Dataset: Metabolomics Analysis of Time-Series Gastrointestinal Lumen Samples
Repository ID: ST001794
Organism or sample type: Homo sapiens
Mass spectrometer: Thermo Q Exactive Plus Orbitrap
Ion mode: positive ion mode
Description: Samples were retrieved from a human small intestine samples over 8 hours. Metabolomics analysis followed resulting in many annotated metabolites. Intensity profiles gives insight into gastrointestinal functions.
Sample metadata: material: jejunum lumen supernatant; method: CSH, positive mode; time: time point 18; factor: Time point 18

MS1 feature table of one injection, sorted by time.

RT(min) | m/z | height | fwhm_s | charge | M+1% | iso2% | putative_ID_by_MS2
12.69 | 362.9277 | 2.6e6 | 3 | 1 | 6 | - |
12.69 | 1042.8051 | 8.6e5 | 1 | - | - | - |
12.69 | 294.9401 | 7.6e5 | 4 | - | - | - |
12.70 | 226.9523 | 6.9e6 | 4 | 1 | 3 | - |
12.70 | 702.8662 | 2.6e6 | 2 | 1 | 11 | - |
12.70 | 634.8788 | 2.4e6 | 2 | 1 | 13 | - |
12.70 | 566.8910 | 2.3e6 | 2 | 1 | 11 | - |
12.70 | 770.8540 | 2.0e6 | 2 | 1 | 15 | - |
12.70 | 838.8423 | 2.0e6 | 2 | 1 | 14 | - |
12.70 | 906.8299 | 1.4e6 | 2 | - | - | - |
12.70 | 158.9647 | 1.0e6 | 4 | - | - | - |
12.70 | 974.8178 | 1.0e6 | 2 | - | - | - |
12.71 | 186.0588 | 1.2e7 | 3 | 1 | 6 | - |
12.71 | 242.1217 | 9.1e5 | 3 | - | - | - |
12.72 | 300.1459 | 1.1e6 | 3 | 1 | 12 | 14 |
12.72 | 131.1634 | 8.1e5 | 2 | - | - | - |
12.72 | 128.9539 | 6.6e5 | 2 | - | - | - |
12.75 | 540.8916 | 8.0e5 | 5 | 1 | 5 | - |
12.75 | 608.8792 | 7.8e5 | 4 | - | - | - |
12.75 | 472.9039 | 7.3e5 | 6 | 1 | 6 | - |
12.87 | 130.1596 | 2.6e6 | 9 | - | - | - | C8H20N+
